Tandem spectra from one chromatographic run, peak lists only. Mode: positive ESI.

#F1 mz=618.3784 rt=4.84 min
**MAJOR, > 20 %** 540.008; 504.312; 379.298; 477.989; 558.017; 522.322; 505.316; 393.967; 455.988
**MINOR, ≤ 20 %** 475.991; 126.024; 415.974; 413.975; 145.104

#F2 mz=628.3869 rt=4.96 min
**MAJOR, > 20 %** 377.318; 162.024; 395.329; 178.018; 253.196; 281.226; 378.323; 130.053; 427.305; 112.043; 271.205
**MINOR, ≤ 20 %** 396.331; 251.179; 199.151

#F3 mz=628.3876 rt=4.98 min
**MAJOR, > 20 %** 377.318; 162.023; 395.332; 178.020; 281.226; 253.195; 130.052; 378.319; 112.042; 396.334; 251.180; 299.237
**MINOR, ≤ 20 %** 255.213; 271.201

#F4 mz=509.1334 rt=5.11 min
**MAJOR, > 20 %** 245.078; 287.044
**MINOR, ≤ 20 %** 395.320; 255.209; 246.080; 413.340; 253.200; 395.287; 187.147; 159.114; 271.209; 213.167; 171.120; 185.134

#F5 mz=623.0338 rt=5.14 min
**MAJOR, > 20 %** 395.295; 540.007; 623.032; 271.206; 253.195; 558.018; 413.307; 620.359; 477.987; 393.967
**MINOR, ≤ 20 %** 455.989; 396.296; 415.973; 475.991

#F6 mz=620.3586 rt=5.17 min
**MAJOR, > 20 %** 620.359; 540.007
**MINOR, ≤ 20 %** 558.020; 477.990; 618.302; 455.989; 475.997; 393.971; 602.343; 415.971; 491.317; 413.975; 532.344; 541.013

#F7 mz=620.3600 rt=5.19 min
**MAJOR, > 20 %** 620.358; 540.005
**MINOR, ≤ 20 %** 477.990; 558.017; 393.971; 455.988; 475.995; 415.973; 618.316; 413.969; 541.012; 351.959; 331.950; 457.981

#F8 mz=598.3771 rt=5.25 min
**MAJOR, > 20 %** 471.307; 472.309
**MINOR, ≤ 20 %** 164.040; 253.198; 365.319; 544.345; 381.312; 130.050; 122.031; 255.211; 213.164; 545.345; 596.283; 366.320

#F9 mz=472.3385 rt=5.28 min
**MAJOR, > 20 %** 472.337
**MINOR, ≤ 20 %** 469.284; 470.295; 145.099; 174.143; 397.301; 255.202; 161.126; 169.101; 354.259; 146.114; 163.155; 439.298; 119.045

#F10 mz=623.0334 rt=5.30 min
**MAJOR, > 20 %** 540.006; 623.033; 477.989; 558.023; 393.970; 475.993
**MINOR, ≤ 20 %** 455.988; 415.965; 413.976; 541.005; 331.955; 351.960; 620.355; 289.947

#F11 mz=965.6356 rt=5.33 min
**MAJOR, > 20 %** 519.329; 520.332; 469.288
**MINOR, ≤ 20 %** 471.302; 470.297; 472.324

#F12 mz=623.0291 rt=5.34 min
**MAJOR, > 20 %** 623.032; 540.006; 477.989; 558.018; 393.973; 475.996; 455.988
**MINOR, ≤ 20 %** 331.955; 415.968; 413.972; 289.948; 541.011; 351.964; 478.983

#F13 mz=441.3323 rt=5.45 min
**MAJOR, > 20 %** 441.330
**MINOR, ≤ 20 %** 145.103; 173.138; 379.196; 147.113; 123.116; 199.151; 245.081; 143.082; 187.151; 365.319; 197.105; 289.169

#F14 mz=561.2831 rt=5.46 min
**MAJOR, > 20 %** 142.942; 441.333
**MINOR, ≤ 20 %** 561.286; 379.299; 471.304; 504.313; 505.317; 238.075; 126.026; 199.147; 397.314; 227.178; 255.212; 380.301

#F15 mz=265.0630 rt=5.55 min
**MAJOR, > 20 %** 189.033; 265.060; 152.064; 190.964; 184.076
**MINOR, ≤ 20 %** 153.072; 149.013; 216.981; 190.039; 172.952; 167.023; 233.031; 136.930; 210.969

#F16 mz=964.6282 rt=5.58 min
**MAJOR, > 20 %** 427.319; 409.308; 445.331; 283.241; 428.322; 255.212; 463.342; 410.312; 395.292; 481.351; 271.206
**MINOR, ≤ 20 %** 301.252; 446.333; 145.089

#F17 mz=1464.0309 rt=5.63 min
**MAJOR, > 20 %** 503.333; 539.296; 531.262; 529.267; 504.336; 530.270; 979.591; 987.620
**MINOR, ≤ 20 %** 978.594; 980.593; 919.630; 983.685; 532.268; 988.623

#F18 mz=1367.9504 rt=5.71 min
**MAJOR, > 20 %** 471.306; 919.628; 920.633; 472.311
**MINOR, ≤ 20 %** 921.634; 473.311

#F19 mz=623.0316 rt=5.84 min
**MAJOR, > 20 %** 623.031; 540.007; 477.994; 558.021; 455.991
**MINOR, ≤ 20 %** 393.971; 475.991; 331.955; 415.977; 541.007; 413.975; 289.943; 351.954; 373.963

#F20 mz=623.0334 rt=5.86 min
**MAJOR, > 20 %** 623.032; 540.005; 477.989; 558.016; 475.992; 393.967
**MINOR, ≤ 20 %** 415.973; 455.982; 413.981; 351.956; 331.956; 353.954; 289.942; 541.014

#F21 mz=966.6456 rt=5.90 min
**MAJOR, > 20 %** 518.321; 459.248; 519.327
**MINOR, ≤ 20 %** 104.110; 460.248; 520.324

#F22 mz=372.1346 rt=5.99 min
**MAJOR, > 20 %** 327.082; 153.073; 329.084
**MINOR, ≤ 20 %** 328.082; 233.028; 233.046; 251.053; 328.053; 283.262; 228.097; 317.029; 137.102; 326.929; 234.044

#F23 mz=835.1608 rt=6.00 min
**MAJOR, > 20 %** 509.086; 509.587; 518.091; 364.061; 373.068; 518.593; 510.084
**MINOR, ≤ 20 %** 355.056; 529.600; 530.098; 519.092; 376.073; 511.090; 510.597

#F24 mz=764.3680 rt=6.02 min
**MAJOR, > 20 %** 266.284; 438.296; 284.295; 267.288
**MINOR, ≤ 20 %** 420.284; 439.299; 364.258; 155.012; 285.298

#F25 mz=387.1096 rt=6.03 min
**MAJOR, > 20 %** 327.077
**MINOR, ≤ 20 %** 328.080; 233.037; 251.047; 153.072

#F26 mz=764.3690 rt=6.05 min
**MAJOR, > 20 %** 266.283; 438.296; 284.296; 364.261
**MINOR, ≤ 20 %** 439.304; 267.285; 327.082; 420.284; 437.198; 184.074; 155.015; 349.061; 438.201; 421.291

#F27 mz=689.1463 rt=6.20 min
**MAJOR, > 20 %** 363.072; 349.059; 365.134; 364.078
**MINOR, ≤ 20 %** 350.057; 366.137; 381.085

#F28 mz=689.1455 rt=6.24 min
**MAJOR, > 20 %** 363.075; 349.057; 365.136; 364.081
**MINOR, ≤ 20 %** 350.061; 366.131; 349.002; 364.046; 367.069; 404.103

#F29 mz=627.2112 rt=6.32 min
**MAJOR, > 20 %** 301.141
**MINOR, ≤ 20 %** 302.143; 349.061

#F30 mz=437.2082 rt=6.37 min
**MAJOR, > 20 %** 297.064; 315.073; 409.191; 241.003; 195.015; 353.124; 271.086; 371.006; 427.069
**MINOR, ≤ 20 %** 298.067; 389.012; 283.084; 259.012; 427.200

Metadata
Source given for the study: animalia
Mass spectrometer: maXis
Preparation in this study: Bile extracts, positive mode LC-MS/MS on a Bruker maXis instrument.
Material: bile
Method: positive mode LC-MS/MS, maXis
Data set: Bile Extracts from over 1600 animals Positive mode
